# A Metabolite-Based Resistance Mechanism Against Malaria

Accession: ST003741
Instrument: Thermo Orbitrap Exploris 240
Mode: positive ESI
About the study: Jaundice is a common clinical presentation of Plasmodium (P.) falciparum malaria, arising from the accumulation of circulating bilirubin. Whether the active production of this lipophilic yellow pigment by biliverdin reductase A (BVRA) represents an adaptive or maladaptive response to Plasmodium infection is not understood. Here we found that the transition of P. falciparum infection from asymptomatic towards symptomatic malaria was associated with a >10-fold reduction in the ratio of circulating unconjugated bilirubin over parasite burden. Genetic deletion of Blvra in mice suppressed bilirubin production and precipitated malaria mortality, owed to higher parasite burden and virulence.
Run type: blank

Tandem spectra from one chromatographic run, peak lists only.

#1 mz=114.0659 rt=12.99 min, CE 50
44.0493 100%
114.0660 79%
72.0808 38%
86.0601 19%

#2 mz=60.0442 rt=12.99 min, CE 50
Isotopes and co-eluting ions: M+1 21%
60.0443 100%
43.0178 39%
42.0337 3%

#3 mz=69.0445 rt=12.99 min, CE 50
69.0446 100%
45.2965 10%
59.2292 10%
51.3723 10%
41.2890 10%
40.7210 9%
48.5851 9%
47.1646 9%
40.7483 9%
44.2675 9%
40.6552 9%
59.0977 9%
66.5256 9%
43.3208 9%
60.8882 9%
50.3750 9%
59.7473 9%
47.6811 9%
40.0066 8%
56.0520 8%
62.0819 8%
58.9029 7%

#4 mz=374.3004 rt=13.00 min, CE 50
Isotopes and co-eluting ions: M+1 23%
296.1202 100%
342.7741 90%

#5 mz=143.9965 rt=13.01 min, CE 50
72.0808 100%
58.1882 47%
49.7069 38%

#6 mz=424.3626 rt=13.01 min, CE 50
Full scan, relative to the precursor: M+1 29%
338.5263 100%
98.5681 99%
131.9809 92%

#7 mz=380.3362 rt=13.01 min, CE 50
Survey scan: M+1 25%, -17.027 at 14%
75.2966 100%
179.3691 94%
60.5165 94%
216.9248 93%
96.6332 85%
64.8172 81%
52.5137 79%

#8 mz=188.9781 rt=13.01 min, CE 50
56.5955 100%
55.9891 93%
129.7786 85%
71.4839 81%
43.9992 80%
156.0915 76%
51.2173 75%

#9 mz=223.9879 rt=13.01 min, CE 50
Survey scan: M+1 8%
107.5419 100%
89.9900 99%
71.3050 89%
83.0495 87%
86.7936 85%
117.2517 82%
56.7704 80%
96.9362 80%

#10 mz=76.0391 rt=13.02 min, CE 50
76.0393 100%
51.1788 40%
53.6164 40%
52.3901 39%
61.8963 35%
69.1979 34%
61.6657 32%

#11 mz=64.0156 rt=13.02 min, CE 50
40.3469 100%
42.5233 93%
54.1227 92%
55.1980 91%
57.4500 87%
62.2280 80%
53.5808 79%

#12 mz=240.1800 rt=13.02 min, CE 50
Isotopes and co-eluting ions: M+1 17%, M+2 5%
167.8647 100%
125.7515 94%
65.0572 89%
221.6616 88%

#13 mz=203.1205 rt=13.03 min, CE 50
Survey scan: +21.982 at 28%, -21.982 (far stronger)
60.6053 100%
117.9952 95%
49.6370 94%
63.8853 90%
79.5625 87%
108.4272 85%
48.1579 84%
135.2058 80%

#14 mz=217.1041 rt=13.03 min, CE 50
174.6577 100%
69.3897 99%
140.3806 98%
154.1065 97%
207.8773 88%
148.4988 87%
169.4238 86%
64.0476 84%

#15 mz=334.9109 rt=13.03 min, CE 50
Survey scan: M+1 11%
111.2129 100%
96.2160 100%
80.9448 98%
65.6461 92%
295.9338 92%
66.5785 90%
67.2753 87%
65.6577 85%

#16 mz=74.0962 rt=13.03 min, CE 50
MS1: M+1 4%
74.0963 100%
46.0650 11%

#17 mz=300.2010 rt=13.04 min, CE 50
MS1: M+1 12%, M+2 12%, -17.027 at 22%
124.7797 100%
139.2039 93%
89.0599 88%

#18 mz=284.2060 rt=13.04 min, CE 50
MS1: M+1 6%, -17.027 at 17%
213.0779 100%
137.1363 86%
169.7969 86%
271.8156 85%
103.1276 79%

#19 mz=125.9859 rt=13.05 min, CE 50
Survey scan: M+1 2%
84.9595 100%
105.1993 70%
82.9405 66%
70.4799 61%

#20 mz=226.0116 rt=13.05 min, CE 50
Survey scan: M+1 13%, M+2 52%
135.9556 100%
51.6921 84%
61.1589 80%
175.1526 80%
75.3724 76%

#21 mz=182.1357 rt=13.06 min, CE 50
74.0784 100%
84.0993 69%
155.8427 65%
49.9951 57%
54.0165 56%

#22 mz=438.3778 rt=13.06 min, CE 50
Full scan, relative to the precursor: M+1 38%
235.2350 100%
362.9464 95%
240.2146 89%
111.8772 79%

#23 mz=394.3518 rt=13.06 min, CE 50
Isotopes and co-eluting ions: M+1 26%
252.7962 100%
169.4244 95%
88.1147 90%
54.9412 83%

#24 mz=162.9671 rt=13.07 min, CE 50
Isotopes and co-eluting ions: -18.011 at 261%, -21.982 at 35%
51.0239 100%
60.5396 94%
42.7435 89%
40.4878 84%
91.7409 79%
58.2336 79%
49.3604 78%
105.2891 77%
42.6707 76%
86.4291 73%

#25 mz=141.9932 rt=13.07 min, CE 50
118.9671 100%
73.9852 71%
57.0622 68%

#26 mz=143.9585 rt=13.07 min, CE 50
72.0808 100%
83.7463 29%
129.2172 29%
116.2385 27%
43.6304 27%
43.5780 27%
136.2019 25%
59.9966 25%

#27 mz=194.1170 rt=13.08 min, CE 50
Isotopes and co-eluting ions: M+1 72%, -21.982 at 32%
135.0440 100%
194.1174 62%
107.0493 22%
58.0651 22%

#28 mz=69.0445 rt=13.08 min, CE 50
69.0446 100%
56.6048 12%

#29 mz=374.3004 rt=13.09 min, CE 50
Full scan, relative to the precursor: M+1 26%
300.7595 100%
53.4230 93%
140.3271 91%
149.7883 91%

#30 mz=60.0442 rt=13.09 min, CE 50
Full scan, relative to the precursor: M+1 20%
60.0443 100%
43.0178 33%
42.0337 2%

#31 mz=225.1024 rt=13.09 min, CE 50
58.0651 100%
168.0689 71%
94.5125 21%
134.8027 14%

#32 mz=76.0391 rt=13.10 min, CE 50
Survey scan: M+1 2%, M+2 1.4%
76.0392 100%
62.8673 39%
65.8939 38%
48.1907 38%
42.1690 38%
49.8096 37%

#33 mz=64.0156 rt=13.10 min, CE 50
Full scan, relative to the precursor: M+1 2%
48.5945 100%
55.4896 95%
49.5288 89%
51.2455 89%
57.2087 89%
47.9426 86%
44.5731 85%
48.6674 85%
45.1648 83%
43.6484 81%
51.6309 80%
59.2821 79%
60.0782 78%
50.3791 77%
60.4786 77%
41.8839 76%
59.5715 76%
45.9955 68%

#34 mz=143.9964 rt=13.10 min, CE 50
72.0808 100%
73.6168 40%

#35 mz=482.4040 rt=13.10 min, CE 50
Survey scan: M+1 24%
89.0599 100%
95.0165 87%
377.3756 87%
343.8275 85%
436.3656 80%
71.0757 79%

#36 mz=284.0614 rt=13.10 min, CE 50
212.7448 100%
177.0201 92%
72.9415 89%
83.2382 76%

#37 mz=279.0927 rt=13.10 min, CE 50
78.4269 100%
55.1235 87%
60.5768 84%
134.6324 79%
94.4235 75%

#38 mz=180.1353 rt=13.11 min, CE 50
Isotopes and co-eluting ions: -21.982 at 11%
73.0753 100%
74.0785 54%
80.9036 39%

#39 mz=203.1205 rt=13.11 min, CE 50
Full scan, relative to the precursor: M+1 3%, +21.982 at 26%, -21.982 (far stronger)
174.4492 100%
94.5884 85%
145.7592 83%
111.6719 81%
166.8701 77%

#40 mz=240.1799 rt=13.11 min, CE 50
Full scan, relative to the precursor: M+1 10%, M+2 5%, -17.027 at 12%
81.8495 100%
174.7800 97%
129.8663 96%
79.0639 93%
55.8318 93%
154.7429 92%
70.8831 92%

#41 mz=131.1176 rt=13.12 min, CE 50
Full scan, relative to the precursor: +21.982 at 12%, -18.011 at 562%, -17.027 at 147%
131.1180 100%
90.0795 24%

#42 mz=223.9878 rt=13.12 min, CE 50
145.1815 100%
66.5180 87%
58.9660 82%

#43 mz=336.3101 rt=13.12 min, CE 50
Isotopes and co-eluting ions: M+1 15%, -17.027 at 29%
53.0555 100%
194.4422 94%
170.4718 87%
93.2494 87%

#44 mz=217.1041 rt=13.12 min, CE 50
61.2375 100%
63.1658 79%
112.9534 70%

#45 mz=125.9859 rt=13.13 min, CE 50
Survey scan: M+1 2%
84.9596 100%
94.8671 39%
44.7243 37%
107.3603 36%
89.2820 36%

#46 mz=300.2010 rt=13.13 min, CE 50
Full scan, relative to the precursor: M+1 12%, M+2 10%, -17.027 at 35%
59.4191 100%
65.7385 96%
103.8888 95%
70.7374 91%
53.9957 90%

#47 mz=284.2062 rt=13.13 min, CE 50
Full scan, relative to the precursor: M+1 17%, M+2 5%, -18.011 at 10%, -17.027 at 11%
56.9790 100%
113.3270 98%
182.0716 89%
164.8467 82%

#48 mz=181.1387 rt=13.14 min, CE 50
74.0785 100%
61.0589 37%
181.1392 28%
121.0875 20%
135.1147 15%
76.0936 6%
117.1043 5%
99.0766 5%
140.1597 5%
170.2155 4%

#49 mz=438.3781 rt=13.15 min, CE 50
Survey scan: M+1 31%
242.7775 100%
58.1877 96%
408.4051 96%
70.6414 96%
85.8075 92%
137.2554 90%
229.5889 89%

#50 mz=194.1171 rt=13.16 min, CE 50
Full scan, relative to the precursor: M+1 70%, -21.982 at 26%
135.0440 100%
194.1173 73%
107.0491 29%
58.0651 28%
47.0054 8%

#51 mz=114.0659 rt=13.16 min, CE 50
44.0494 100%
114.0662 99%
72.0808 38%
86.0595 18%

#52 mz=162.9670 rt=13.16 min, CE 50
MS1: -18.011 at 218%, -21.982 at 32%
60.5612 100%
49.6279 85%

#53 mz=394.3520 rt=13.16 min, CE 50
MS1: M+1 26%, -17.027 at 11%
139.5448 100%
228.4491 95%
65.0175 89%
54.3359 87%
252.9932 85%
387.8578 82%

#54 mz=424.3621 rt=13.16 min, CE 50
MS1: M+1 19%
57.9769 100%
79.9916 99%
183.9903 97%
323.2368 90%
62.9837 87%

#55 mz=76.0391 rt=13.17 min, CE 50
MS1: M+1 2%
76.0393 100%
50.0592 52%

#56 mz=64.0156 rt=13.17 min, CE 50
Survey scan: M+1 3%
50.4061 100%

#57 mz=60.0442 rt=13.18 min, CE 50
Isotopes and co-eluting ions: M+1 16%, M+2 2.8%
60.0443 100%
43.0177 38%
42.0337 2%

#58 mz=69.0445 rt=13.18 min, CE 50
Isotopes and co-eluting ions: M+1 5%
69.0446 100%
48.9373 8%
42.7975 8%
40.9258 7%

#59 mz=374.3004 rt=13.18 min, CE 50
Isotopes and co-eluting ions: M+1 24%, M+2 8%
257.2289 100%
342.2917 93%
159.0621 84%
150.0621 82%

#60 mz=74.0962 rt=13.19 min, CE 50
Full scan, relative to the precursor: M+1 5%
74.0963 100%
46.0650 11%

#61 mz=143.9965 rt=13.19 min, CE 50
72.0807 100%
88.0303 40%
135.0794 37%
141.0596 37%
91.9173 35%

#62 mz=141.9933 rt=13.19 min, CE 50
118.9671 100%
52.0055 74%
75.0110 71%

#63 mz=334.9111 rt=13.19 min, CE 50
210.8727 100%
63.7836 97%
223.3312 91%
84.6384 87%
